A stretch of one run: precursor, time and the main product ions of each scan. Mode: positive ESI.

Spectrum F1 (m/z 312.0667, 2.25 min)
<mzs>312.0682 248.1167 227.0546 198.0172 160.0904 150.0507 149.0604 136.0786 134.0640 108.0422</mzs>
<intensities>843 88 104 206 194 85 1000 122 166 118</intensities>

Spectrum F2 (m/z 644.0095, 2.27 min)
<mzs>644.0164 641.3358 641.0101 602.0091 568.4796 552.3761 450.0286 370.8636 291.1188 137.0673</mzs>
<intensities>1000 107 184 156 92 86 86 86 86 81</intensities>

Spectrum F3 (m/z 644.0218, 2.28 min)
<mzs>642.2897 640.9924 590.3125 493.9698 465.0815 427.0950 343.0226 263.9874 201.0067 182.1391</mzs>
<intensities>772 1000 682 863 978 704 637 750 932 863</intensities>

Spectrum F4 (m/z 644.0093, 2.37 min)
<mzs>644.0069 640.9913 541.0191 513.2752 463.8372 416.9162 318.8350 244.0166 161.0085 149.0488</mzs>
<intensities>1000 105 111 118 101 101 108 114 108 101</intensities>

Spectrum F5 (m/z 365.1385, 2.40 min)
<mzs>365.1355 346.9272 313.8456 280.1659 242.0732 215.1444 210.9948 200.0355 176.0761 144.9748</mzs>
<intensities>1000 93 147 84 96 102 81 105 99 81</intensities>

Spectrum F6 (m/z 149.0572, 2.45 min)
<mzs>149.0589 143.0474 138.9935 132.0046 125.0368 122.0182 120.0063 111.0915 111.0365 105.0340</mzs>
<intensities>1000 37 28 51 71 41 42 31 37 164</intensities>

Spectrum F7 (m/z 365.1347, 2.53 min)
<mzs>365.1382 331.8419 303.1823 285.0150 269.1852 245.0012 171.1201 165.0666 145.0969 129.1002</mzs>
<intensities>1000 92 87 84 79 79 84 67 67 69</intensities>

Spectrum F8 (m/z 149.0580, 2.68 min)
<mzs>149.0596 130.0904 130.0102 105.0319 77.0398</mzs>
<intensities>1000 37 30 173 37</intensities>

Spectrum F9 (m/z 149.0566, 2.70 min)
<mzs>144.0371 138.0308 132.0040 130.0848 122.0225 105.0334 102.0573 95.0494 86.9763 83.9763</mzs>
<intensities>341 171 163 217 488 1000 163 186 233 225</intensities>

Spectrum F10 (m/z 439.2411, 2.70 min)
<mzs>434.1168 302.1413 293.1985 292.2039 275.1745 204.1020 148.0490 147.0446 131.0056 105.0337</mzs>
<intensities>139 135 213 676 295 1000 139 808 117 139</intensities>

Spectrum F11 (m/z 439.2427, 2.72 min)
<mzs>338.4072 323.0955 293.2068 292.2001 276.1719 275.1755 204.1023 183.1125 176.1032 147.0465</mzs>
<intensities>166 179 319 987 162 227 795 214 205 1000</intensities>

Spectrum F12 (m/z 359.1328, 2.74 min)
<mzs>359.1318 339.1408 336.3881 296.1245 260.0490 199.0300 183.0990 175.0591 172.0150 163.0760</mzs>
<intensities>1000 55 63 59 65 69 785 55 65 303</intensities>

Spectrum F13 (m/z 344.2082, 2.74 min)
<mzs>344.2068 299.7063 294.8519 277.0692 267.1253 245.0811 203.0251 163.0756 137.0957 105.0295</mzs>
<intensities>575 87 92 137 103 84 84 1000 109 221</intensities>

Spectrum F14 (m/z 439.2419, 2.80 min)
<mzs>439.2416 293.2015 292.2023 275.1757 274.1905 204.1012 179.0143 148.0476 147.0421 86.0975</mzs>
<intensities>1000 199 914 166 180 859 133 141 664 116</intensities>

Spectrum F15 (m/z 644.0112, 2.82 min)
<mzs>644.0123 602.0224 514.9579 509.1411 495.2345 380.0452 290.2742 253.1674 155.0231 129.0535</mzs>
<intensities>1000 123 161 102 93 86 89 96 96 89</intensities>

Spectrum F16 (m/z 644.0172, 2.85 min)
<mzs>644.0093 602.0263 580.9826 513.0543 500.9675 475.0310 418.7038 261.0638 149.0674 130.0677</mzs>
<intensities>1000 129 88 124 88 88 93 82 91 93</intensities>

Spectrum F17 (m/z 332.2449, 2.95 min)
<mzs>332.2480 303.1112 261.1024 210.0904 181.0233 150.0602 149.0593 111.1193 105.0346 85.0288</mzs>
<intensities>156 43 37 37 39 74 1000 33 114 72</intensities>

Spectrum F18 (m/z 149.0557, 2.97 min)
<mzs>132.0052 127.0000 105.0322</mzs>
<intensities>805 244 1000</intensities>

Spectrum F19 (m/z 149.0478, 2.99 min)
<mzs>147.0733 140.9569 132.0047 130.0804 126.9919 106.0385 105.0339 104.0098</mzs>
<intensities>124 83 147 170 68 94 1000 113</intensities>

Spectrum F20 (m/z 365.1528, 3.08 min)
<mzs>363.0908 325.0221 299.1460 286.0461 270.1197 209.1223 162.0748 145.0896 145.0291 89.0599</mzs>
<intensities>769 923 667 718 1000 692 667 923 641 795</intensities>

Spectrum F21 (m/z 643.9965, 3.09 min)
<mzs>641.0295 600.0925 563.0164 479.9436 439.0791 419.9809 267.9800 260.0098 253.0205 149.0676</mzs>
<intensities>706 608 765 726 745 1000 588 627 608 608</intensities>

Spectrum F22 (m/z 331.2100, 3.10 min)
<mzs>331.2093 287.9457 284.1982 197.2072 154.0751 150.0572 149.0608 105.0354 86.0957 77.0076</mzs>
<intensities>731 62 56 56 78 56 1000 249 90 64</intensities>

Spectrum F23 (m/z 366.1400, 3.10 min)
<mzs>366.1429 359.6827 338.1353 337.2041 322.0073 298.0216 226.9143 198.1187 149.1278 123.1094</mzs>
<intensities>1000 323 333 385 323 313 427 448 313 333</intensities>

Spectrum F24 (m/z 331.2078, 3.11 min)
<mzs>331.2082 329.2098 283.1136 225.1228 221.2282 150.0676 149.0598 149.0169 105.0319 86.0949</mzs>
<intensities>672 44 30 30 28 40 1000 26 51 28</intensities>

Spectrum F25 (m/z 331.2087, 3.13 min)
<mzs>331.2102 329.1927 313.2730 312.1076 287.9294 275.2152 254.2134 219.9287 150.0647 149.0591</mzs>
<intensities>1000 63 25 28 21 25 22 21 51 637</intensities>

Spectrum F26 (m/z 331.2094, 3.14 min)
<mzs>331.2090 329.1925 329.1540 301.1034 295.2117 217.0456 150.0617 149.0579 140.0699 133.0889</mzs>
<intensities>1000 124 40 27 28 26 34 598 31 25</intensities>

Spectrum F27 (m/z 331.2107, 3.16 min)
<mzs>331.2087 329.1925 315.1287 291.8753 237.1507 178.0833 149.0583 141.0949 105.0332 85.0135</mzs>
<intensities>1000 58 28 22 26 21 661 25 24 30</intensities>

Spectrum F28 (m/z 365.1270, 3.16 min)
<mzs>334.8707 299.0953 263.0778 227.0634 225.9847 205.0872 199.1494 183.0968 169.0859 120.0795</mzs>
<intensities>648 556 556 463 574 592 1000 481 556 463</intensities>

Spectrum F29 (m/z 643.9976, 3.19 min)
<mzs>582.0294 574.8445 417.7173 391.2418 342.2224 339.1497 326.0705 320.1415 279.9740 159.0914</mzs>
<intensities>1000 916 972 806 833 778 778 889 916 833</intensities>

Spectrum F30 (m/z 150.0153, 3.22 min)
<mzs>150.0118 125.0031 110.0099 105.0338 89.9409</mzs>
<intensities>533 233 300 1000 178</intensities>

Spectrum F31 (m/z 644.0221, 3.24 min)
<mzs>644.0128 641.0102 563.1263 456.8296 365.0193 298.1023 293.8125 273.0855 189.0836 140.0697</mzs>
<intensities>1000 120 82 77 77 90 77 90 77 77</intensities>

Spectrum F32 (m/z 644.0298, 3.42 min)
<mzs>641.5073 641.0005 620.9681 564.1289 503.5489 498.0844 481.0818 447.0071 438.5146 120.0817</mzs>
<intensities>1000 793 773 566 566 604 698 566 604 660</intensities>

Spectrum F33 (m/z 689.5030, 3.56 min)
<mzs>683.1553 680.6994 652.2975 525.4926 463.2796 388.2115 293.0076 159.0880 136.0804 120.0820</mzs>
<intensities>535 549 605 549 521 549 507 676 1000 1000</intensities>

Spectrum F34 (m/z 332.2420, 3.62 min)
<mzs>332.2379 295.0679 286.1594 248.0697 221.0870 189.0254 178.1409 150.0614 149.0589 105.0361</mzs>
<intensities>120 53 58 53 53 51 63 128 1000 58</intensities>

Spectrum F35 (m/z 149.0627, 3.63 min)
<mzs>149.0594 133.9946 130.0784 122.0161 108.0248 106.0338 105.0330 88.9789 82.9484</mzs>
<intensities>1000 60 98 56 64 47 284 62 82</intensities>

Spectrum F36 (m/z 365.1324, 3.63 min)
<mzs>365.1367 353.9478 328.1096 303.0092 276.0089 271.2039 243.0963 123.1223 119.0031 118.9204</mzs>
<intensities>1000 61 61 64 94 66 89 134 61 64</intensities>

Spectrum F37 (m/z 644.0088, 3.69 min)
<mzs>644.0081 616.3379 545.9755 336.2441 315.1324 303.1454 215.0312 161.0286 145.0543 136.0723</mzs>
<intensities>1000 91 94 114 114 88 91 104 97 88</intensities>

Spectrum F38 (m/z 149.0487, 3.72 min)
<mzs>138.0014 137.0279 106.0375 105.0328</mzs>
<intensities>259 276 284 1000</intensities>

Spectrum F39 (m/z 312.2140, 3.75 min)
<mzs>300.1272 284.1211 270.9059 209.0713 150.0582 149.0588 119.0874 97.0118 95.0782 77.0072</mzs>
<intensities>85 82 94 79 164 1000 85 88 76 94</intensities>

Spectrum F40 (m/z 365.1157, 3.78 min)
<mzs>344.0634 328.9786 317.1613 297.9459 246.9195 225.0645 176.0473 165.0890 163.1189 137.0907</mzs>
<intensities>974 737 921 894 1000 789 763 894 710 974</intensities>

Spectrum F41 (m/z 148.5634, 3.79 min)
<mzs>146.0221 145.0459 131.9307 130.0832 105.0318</mzs>
<intensities>326 292 236 337 1000</intensities>

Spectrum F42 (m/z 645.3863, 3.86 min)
<mzs>641.5032 633.3652 625.7336 605.1095 415.3197 344.2597 323.1179 239.0718 159.1186 132.0738</mzs>
<intensities>593 611 611 685 1000 574 611 593 556 556</intensities>

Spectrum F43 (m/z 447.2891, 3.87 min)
<mzs>431.3111 365.9370 337.1025 256.1617 235.9547 179.1414 147.1189 136.0143 125.1003 120.9892</mzs>
<intensities>1000 651 791 768 791 628 651 674 651 698</intensities>

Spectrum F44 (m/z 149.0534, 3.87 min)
<mzs>105.0321 105.0131</mzs>
<intensities>1000 437</intensities>

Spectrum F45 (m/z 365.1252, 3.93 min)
<mzs>363.2003 357.0233 348.2753 314.9847 261.0946 245.0182 237.9283 230.1059 227.0589 133.9671</mzs>
<intensities>611 1000 667 722 722 667 667 722 722 862</intensities>

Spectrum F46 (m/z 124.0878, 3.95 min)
<mzs>124.0886 119.0051</mzs>
<intensities>1000 94</intensities>

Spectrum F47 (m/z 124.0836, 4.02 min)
<mzs>121.0180 109.0295 84.9588 83.0566</mzs>
<intensities>711 500 1000 658</intensities>

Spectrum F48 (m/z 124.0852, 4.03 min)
<mzs>124.0878 84.9567 83.0598</mzs>
<intensities>1000 69 77</intensities>

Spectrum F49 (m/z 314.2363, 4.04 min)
<mzs>314.2364 310.1002 231.1806 150.0615 149.0591 149.0142 135.1204 129.0817 105.0344 85.0301</mzs>
<intensities>276 36 37 73 1000 28 30 31 42 128</intensities>

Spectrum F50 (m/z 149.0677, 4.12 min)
<mzs>140.9523 137.0292 106.9388 105.0344 99.0012 84.0427</mzs>
<intensities>147 162 102 1000 168 81</intensities>

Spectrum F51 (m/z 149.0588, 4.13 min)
<mzs>149.0608 133.0501 130.0839 122.0160 105.0358 104.0104 88.9507</mzs>
<intensities>1000 41 25 35 188 78 41</intensities>

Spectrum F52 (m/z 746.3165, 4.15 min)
<mzs>746.3062 727.2947 584.2603 583.2556 403.0038 337.1050 299.1317 298.1253 297.1249 297.0782</mzs>
<intensities>376 283 982 982 128 141 228 369 1000 121</intensities>

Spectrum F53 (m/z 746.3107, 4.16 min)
<mzs>746.3135 727.2832 713.2707 649.3397 584.2755 583.2533 339.1113 298.1304 297.1237 265.0629</mzs>
<intensities>605 66 61 66 334 1000 58 238 910 56</intensities>

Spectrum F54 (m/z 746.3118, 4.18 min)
<mzs>746.3104 584.2653 583.2622 523.2510 414.3128 314.1783 298.1227 297.1200 270.1284 253.1343</mzs>
<intensities>422 298 1000 177 115 127 115 643 115 130</intensities>

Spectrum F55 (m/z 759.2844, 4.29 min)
<mzs>759.2910 741.2856 626.2756 597.0032 583.2542 473.1465 339.1404 313.1340 299.1265 297.1251</mzs>
<intensities>1000 198 121 123 223 230 135 114 114 207</intensities>

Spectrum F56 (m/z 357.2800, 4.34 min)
<mzs>357.2755 355.2846 329.1013 314.7680 269.1086 215.1805 193.1219 181.1183 163.1495 147.1175</mzs>
<intensities>1000 158 117 137 126 167 152 178 137 208</intensities>

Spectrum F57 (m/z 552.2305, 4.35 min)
<mzs>530.2197 529.2136 511.2029 493.1952 451.2513 431.2466 414.2418 413.2364 395.2250 175.1497</mzs>
<intensities>420 1000 454 290 161 238 275 506 170 161</intensities>

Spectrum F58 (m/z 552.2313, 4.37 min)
<mzs>531.2142 530.2166 529.2144 511.2053 493.1996 431.2468 414.2502 413.2350 395.2273 337.1022</mzs>
<intensities>124 260 1000 483 211 221 167 379 201 167</intensities>

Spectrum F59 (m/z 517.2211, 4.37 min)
<mzs>517.2180 471.2365 452.0450 359.2822 357.2848 322.0930 316.0107 143.0832 142.9396 142.9094</mzs>
<intensities>480 99 111 96 130 108 111 96 1000 102</intensities>

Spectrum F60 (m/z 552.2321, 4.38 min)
<mzs>542.2072 530.2223 529.2143 512.2056 511.2043 494.2060 431.2475 413.2340 395.2344 133.1041</mzs>
<intensities>105 251 1000 129 561 132 164 617 310 119</intensities>

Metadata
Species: Homo sapiens
MS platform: impact
Study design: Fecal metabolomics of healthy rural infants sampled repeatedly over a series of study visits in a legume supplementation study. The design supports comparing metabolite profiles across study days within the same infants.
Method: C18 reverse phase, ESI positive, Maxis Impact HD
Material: feces
Extract: ethanol-water (9:1)
Time: day 24
Clinical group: healthy
Dataset: Malawi Legume Study
